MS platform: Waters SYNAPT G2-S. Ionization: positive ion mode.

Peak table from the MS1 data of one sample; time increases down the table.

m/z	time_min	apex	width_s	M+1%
466.002	20.00	1.9e2	24	-
103.075	20.00	1.8e2	8	-
258.969	20.00	1.5e2	25	-
400.982	20.00	1.5e2	9	-
438.959	20.00	1.4e2	6	-
170.066	20.00	1.2e2	40	-
217.105	20.02	3.3e2	8	-
165.113	20.02	2.7e2	16	-
268.034	20.02	2.5e2	53	-
354.288	20.02	2.2e2	9	-
139.123	20.02	2.2e2	7	-
526.430	20.02	1.6e2	22	-
165.051	20.04	3.0e2	35	-
752.233	20.04	3.0e2	22	-
399.977	20.04	2.9e2	12	-
274.974	20.04	1.7e2	9	-
415.957	20.04	1.6e2	6	-
715.156	20.04	1.3e2	8	-
309.010	20.05	4.2e2	27	-
340.994	20.05	2.5e2	7	-
833.224	20.05	2.4e2	12	-
302.021	20.05	2.4e2	16	-
225.024	20.05	2.0e2	12	-
199.978	20.05	2.0e2	35	-
100.972	20.05	2.0e2	39	-
101.950	20.05	1.2e2	16	-
306.307	20.07	3.5e2	16	-
143.019	20.07	3.4e2	20	-
711.209	20.07	2.6e2	10	-
303.016	20.07	1.9e2	20	-
449.024	20.07	1.8e2	21	-
400.968	20.07	1.4e2	5	-
282.998	20.07	1.3e2	21	-
172.945	20.07	1.2e2	13	-
324.990	20.09	3.9e2	13	-
536.164	20.09	2.3e2	26	-
466.997	20.09	2.2e2	19	-
801.235	20.09	2.0e2	9	-
389.018	20.09	1.6e2	12	-
243.986	20.09	1.6e2	43	-
244.021	20.10	2.8e2	15	-
369.022	20.10	1.7e2	7	-
102.011	20.10	1.5e2	8	-
429.238	20.10	1.5e2	6	-
550.627	20.12	4.1e2	31	35
420.967	20.12	4.0e2	30	-
278.951	20.12	2.7e2	11	-
496.949	20.12	2.3e2	9	-
386.000	20.12	1.5e2	15	-
271.165	20.12	1.5e2	7	-
436.945	20.12	1.5e2	9	-
126.030	20.12	1.4e2	19	-
344.984	20.12	1.3e2	10	-
287.051	20.12	1.2e2	7	-
711.205	20.14	2.8e2	13	-
356.966	20.14	1.8e2	24	-
160.048	20.14	1.4e2	12	-
406.995	20.14	1.2e2	20	-
149.025	20.16	2.5e2	16	-
443.030	20.16	1.8e2	17	-
681.494	20.16	1.2e2	24	-
612.180	20.18	2.3e2	29	-
613.181	20.18	2.1e2	20	-
834.224	20.18	2.0e2	7	-
339.967	20.18	1.8e2	6	-
780.150	20.18	1.8e2	6	-
527.005	20.18	1.2e2	19	-
758.231	20.20	3.4e2	15	-
169.133	20.22	1.5e2	9	-
100.980	20.22	1.3e2	8	-
125.019	20.24	2.8e2	8	-
762.214	20.24	2.3e2	12	-
759.231	20.25	2.7e2	10	-
467.000	20.25	1.9e2	8	-
436.940	20.25	1.7e2	19	-
663.452	20.25	1.6e2	11	-
540.976	20.25	1.3e2	8	-
835.231	20.27	3.0e2	6	-
245.018	20.27	2.5e2	13	-
226.024	20.27	2.2e2	6	-
562.978	20.27	1.4e2	18	-
694.178	20.27	1.4e2	22	-
229.006	20.27	1.4e2	7	-
326.373	20.29	2.9e2	21	-
171.149	20.29	2.6e2	33	-
779.144	20.29	1.5e2	5	-
181.171	20.29	1.4e2	13	-
225.025	20.30	2.0e2	10	-
230.247	20.30	1.9e2	6	-
436.946	20.30	1.8e2	8	-
570.592	20.30	1.7e2	14	-
496.959	20.30	1.6e2	14	-
556.964	20.30	1.5e2	31	-
525.008	20.30	1.4e2	22	-
245.022	20.32	1.5e2	8	-
170.131	20.32	1.5e2	8	-
160.043	20.32	1.3e2	12	-
658.506	20.32	1.2e2	11	-
359.240	20.34	2.3e2	10	-
399.974	20.36	3.0e2	9	-
247.005	20.36	2.8e2	5	-
267.035	20.36	2.0e2	13	-
414.947	20.36	1.4e2	8	-
273.167	20.37	1.6e2	31	-
383.992	20.39	1.9e2	10	-
161.041	20.41	2.9e2	11	-
799.236	20.43	2.7e2	16	37
262.983	20.43	2.2e2	16	-
303.018	20.43	1.8e2	14	-
148.087	20.43	1.8e2	7	-
203.061	20.43	1.7e2	24	-
526.430	20.43	1.6e2	20	-
345.074	20.43	1.2e2	13	-
375.213	20.45	3.7e2	8	-
244.018	20.45	1.7e2	26	-
112.112	20.45	1.6e2	14	-
571.427	20.45	1.2e2	11	-
367.019	20.47	4.0e2	17	-
611.182	20.47	3.1e2	10	-
309.008	20.47	2.7e2	12	-
465.999	20.47	1.5e2	19	-
240.002	20.47	1.4e2	13	-
399.244	20.47	1.2e2	12	-
693.180	20.49	2.7e2	10	-
244.979	20.49	2.1e2	27	-
400.973	20.49	1.9e2	12	-
401.216	20.49	1.3e2	6	-
226.176	20.49	1.3e2	6	-
288.039	20.49	1.3e2	10	-
327.381	20.49	1.2e2	27	-
342.980	20.51	1.6e2	16	-
143.018	20.52	2.0e2	17	-
125.018	20.52	1.5e2	9	-
258.970	20.52	1.3e2	13	-
779.145	20.52	1.2e2	8	-
245.017	20.54	2.3e2	16	-
200.973	20.54	2.1e2	13	-
324.981	20.54	2.0e2	20	-
466.993	20.54	1.8e2	9	-
170.067	20.54	1.6e2	8	-
224.025	20.56	2.0e2	11	-
278.951	20.57	2.4e2	20	-
344.984	20.57	2.4e2	5	-
187.126	20.57	1.5e2	21	-
274.976	20.57	1.3e2	5	-
760.208	20.59	4.0e2	6	-
171.149	20.59	2.1e2	37	-
169.133	20.59	2.1e2	19	-
216.942	20.59	1.2e2	12	-
340.988	20.61	2.3e2	7	-
836.231	20.61	1.9e2	16	-
801.241	20.61	1.9e2	21	-
207.123	20.61	1.5e2	22	-
139.124	20.61	1.4e2	17	-
100.972	20.61	1.4e2	14	-
102.021	20.61	1.3e2	19	-
752.236	20.63	3.3e2	7	-
184.999	20.63	1.8e2	7	-
480.974	20.64	3.6e2	9	-
324.987	20.64	3.2e2	23	-
209.153	20.64	1.7e2	23	-
181.169	20.64	1.6e2	12	-
358.959	20.64	1.5e2	8	-
413.265	20.64	1.4e2	31	-
226.023	20.64	1.4e2	31	-
355.070	20.64	1.4e2	7	-
687.194	20.66	3.4e2	18	-
637.467	20.66	1.3e2	14	-
761.219	20.68	3.6e2	10	-
103.006	20.68	2.4e2	18	-
540.986	20.68	2.0e2	44	-
271.165	20.68	2.0e2	11	-
324.993	20.68	1.7e2	10	-
107.009	20.68	1.3e2	25	-
835.236	20.69	3.4e2	16	-
303.016	20.69	2.2e2	9	-
165.051	20.72	3.6e2	8	-
268.033	20.72	2.4e2	19	-
663.452	20.72	1.8e2	10	-
400.969	20.72	1.7e2	19	-
356.966	20.72	1.7e2	19	-
404.989	20.74	3.9e2	24	-
384.992	20.74	2.9e2	32	-
259.000	20.74	2.6e2	8	-
203.062	20.74	1.8e2	12	-
199.180	20.74	1.8e2	17	-
183.999	20.74	1.6e2	8	-
436.941	20.74	1.6e2	12	-
834.223	20.74	1.4e2	8	-
101.951	20.74	1.3e2	18	-
228.008	20.76	3.3e2	20	-
368.017	20.76	2.4e2	12	-
184.996	20.76	1.9e2	12	-
149.023	20.76	1.9e2	26	-
175.132	20.76	1.9e2	28	-
342.988	20.76	1.8e2	25	-
369.014	20.76	1.4e2	8	-
399.981	20.77	1.7e2	11	-
360.956	20.77	1.6e2	18	-
348.322	20.77	1.5e2	9	-
801.243	20.79	3.0e2	13	-
715.156	20.79	1.3e2	11	-
260.957	20.81	2.5e2	48	-
536.166	20.81	2.3e2	5	-
213.113	20.81	1.5e2	28	-
177.112	20.81	1.3e2	10	-
570.594	20.81	1.3e2	9	-
525.010	20.81	1.3e2	16	-
271.162	20.81	1.2e2	9	-
384.997	20.83	4.0e2	29	-
194.152	20.83	3.9e2	8	-
323.989	20.83	3.5e2	9	-
369.019	20.83	2.9e2	16	-
102.009	20.83	2.2e2	16	-
258.278	20.83	2.2e2	15	-
202.067	20.83	1.6e2	9	-
169.134	20.84	2.9e2	16	-
125.108	20.84	2.2e2	9	-
123.041	20.84	2.0e2	6	-
383.992	20.84	1.3e2	25	-
209.152	20.84	1.3e2	11	-
143.019	20.86	2.4e2	10	-
686.210	20.86	2.1e2	6	-
703.509	20.86	1.7e2	8	-
346.312	20.86	1.6e2	9	-
460.478	20.86	1.4e2	32	-
309.010	20.88	3.8e2	14	-
230.139	20.88	3.5e2	17	-
449.023	20.88	2.7e2	5	36
480.970	20.88	2.4e2	17	-
694.183	20.88	1.4e2	11	-
516.539	20.88	1.2e2	12	-
241.272	20.89	2.4e2	28	-
200.973	20.89	2.3e2	18	-
245.014	20.89	1.9e2	10	-
100.971	20.89	1.5e2	8	-
389.395	20.89	1.4e2	21	-
385.999	20.89	1.2e2	7	-
550.624	20.91	3.7e2	14	-
165.114	20.91	2.4e2	33	-
129.102	20.91	2.0e2	22	-
389.015	20.91	1.7e2	18	-
243.987	20.91	1.5e2	16	-
613.178	20.91	1.4e2	9	-
779.142	20.91	1.4e2	25	-
200.986	20.91	1.3e2	8	-
306.310	20.93	2.2e2	10	-
359.239	20.95	2.3e2	46	-
802.245	20.95	1.8e2	10	-
184.000	20.95	1.7e2	7	-
170.066	20.96	1.4e2	15	-
161.041	20.99	3.2e2	10	-
496.954	20.99	2.7e2	14	-
422.965	20.99	1.7e2	10	-
240.004	20.99	1.4e2	9	-
369.013	20.99	1.4e2	9	-
637.468	20.99	1.3e2	8	-
217.102	21.01	1.8e2	8	-
340.990	21.01	1.6e2	12	-
731.128	21.01	1.3e2	11	-
611.185	21.03	3.0e2	15	-
420.971	21.03	2.4e2	9	-
367.016	21.03	2.2e2	11	-
694.178	21.03	1.7e2	13	-
302.019	21.03	1.6e2	7	-
149.025	21.03	1.5e2	10	-
481.975	21.03	1.3e2	11	-
688.198	21.03	1.3e2	22	-
536.159	21.04	1.7e2	10	-
400.976	21.04	1.6e2	14	-
229.002	21.04	1.6e2	8	-
332.353	21.04	1.3e2	11	-
180.979	21.06	3.3e2	5	-
326.376	21.06	2.9e2	12	-
280.095	21.06	2.6e2	9	-
258.279	21.06	1.8e2	37	-
344.982	21.06	1.6e2	27	-
799.258	21.06	1.4e2	7	-
355.070	21.06	1.3e2	16	-
170.127	21.08	2.5e2	15	-
278.955	21.08	1.9e2	6	-
800.238	21.08	1.8e2	11	-
686.185	21.08	1.6e2	10	-
158.997	21.08	1.2e2	9	-
760.228	21.09	3.0e2	4	-
384.003	21.09	2.4e2	6	-
414.956	21.09	2.0e2	6	-
346.309	21.09	1.7e2	22	-
300.027	21.09	1.6e2	17	-
401.215	21.09	1.6e2	18	-
693.171	21.11	3.8e2	11	-
487.505	21.11	3.6e2	9	-
262.975	21.11	2.7e2	11	-
214.956	21.11	2.7e2	5	-
762.221	21.11	2.3e2	5	-
129.101	21.11	1.5e2	8	-
556.961	21.11	1.5e2	15	-
536.165	21.11	1.4e2	17	-
184.995	21.11	1.3e2	13	-
171.149	21.13	3.1e2	13	-
243.989	21.13	1.3e2	6	-
422.980	21.13	1.2e2	6	-
375.213	21.15	3.4e2	7	-
420.967	21.15	3.3e2	20	-
710.211	21.15	3.1e2	8	-
182.190	21.15	2.3e2	22	-
413.264	21.15	2.0e2	7	-
570.456	21.15	1.5e2	22	-
482.399	21.15	1.4e2	12	-
100.972	21.15	1.3e2	24	-
687.191	21.16	2.8e2	13	-
244.978	21.16	2.8e2	7	-
323.991	21.16	2.1e2	13	-
300.022	21.16	1.7e2	7	-
182.014	21.16	1.5e2	12	-
240.002	21.16	1.4e2	11	-
209.151	21.16	1.4e2	21	-
308.013	21.18	3.9e2	24	-
324.992	21.18	2.4e2	7	-
801.242	21.18	2.0e2	34	-
345.073	21.18	1.7e2	19	-
306.308	21.20	2.9e2	19	-
103.076	21.20	2.2e2	15	-
340.990	21.20	1.9e2	9	-
368.020	21.20	1.6e2	42	-
125.107	21.20	1.3e2	10	-
271.166	21.20	1.3e2	24	-
482.970	21.21	1.9e2	11	-
244.021	21.21	1.7e2	10	-
356.965	21.21	1.5e2	19	-
780.246	21.21	1.3e2	10	-
404.991	21.23	3.4e2	39	-
688.195	21.23	2.1e2	5	-
369.019	21.23	1.9e2	31	-
540.985	21.23	1.9e2	7	-
663.452	21.23	1.8e2	10	-
715.162	21.23	1.6e2	9	-
181.170	21.23	1.4e2	27	-
170.067	21.23	1.3e2	11	-
367.023	21.26	2.9e2	7	-
525.006	21.26	1.5e2	14	-
355.068	21.26	1.4e2	11	-
834.226	21.28	4.2e2	9	-
230.137	21.28	2.0e2	9	-
799.249	21.29	3.8e2	27	-
693.176	21.29	3.8e2	7	45
376.356	21.29	1.3e2	13	-
133.064	21.31	3.7e2	6	-
388.393	21.31	3.2e2	12	-
212.236	21.31	3.0e2	8	-
340.983	21.31	2.1e2	12	-
332.928	21.31	1.3e2	8	-
752.224	21.33	1.9e2	9	-
779.150	21.33	1.4e2	11	-
302.019	21.33	1.3e2	16	-
687.198	21.35	3.1e2	22	-
244.981	21.35	1.3e2	13	-
612.181	21.36	2.3e2	8	-
203.062	21.38	2.4e2	13	-
165.113	21.40	2.1e2	16	-
400.975	21.40	1.9e2	8	-
107.010	21.40	1.4e2	7	-
280.098	21.41	1.7e2	7	-
487.510	21.43	3.8e2	5	-
615.453	21.43	1.5e2	17	-
399.980	21.43	1.3e2	12	-
759.208	21.45	4.3e2	11	-
139.123	21.45	1.9e2	5	-
267.036	21.45	1.8e2	12	-
570.589	21.45	1.2e2	10	-
241.270	21.47	2.0e2	9	-
570.601	21.47	1.3e2	11	-
536.159	21.48	2.0e2	17	-
148.086	21.48	1.3e2	12	-
760.228	21.50	2.8e2	11	-
384.999	21.50	2.1e2	11	-
323.988	21.50	2.0e2	9	-
158.013	21.53	3.8e2	7	-
550.624	21.53	3.0e2	4	-
217.103	21.53	3.0e2	22	-
244.021	21.53	2.7e2	10	-
340.987	21.53	2.6e2	9	-
761.228	21.53	2.2e2	8	-
124.037	21.53	1.5e2	9	-
715.156	21.53	1.4e2	41	-
346.309	21.55	1.6e2	27	-
199.178	21.55	1.4e2	17	-
325.008	21.55	1.3e2	18	-
413.267	21.55	1.3e2	11	-
835.236	21.56	2.8e2	4	-
226.179	21.56	2.8e2	13	-
244.980	21.56	2.5e2	11	-
306.303	21.56	2.3e2	24	-
262.975	21.56	2.1e2	8	-
209.172	21.56	2.0e2	9	-
107.061	21.56	1.6e2	6	-
160.045	21.56	1.4e2	21	-
465.997	21.56	1.3e2	7	-
637.469	21.56	1.2e2	8	-
141.006	21.56	1.2e2	17	-
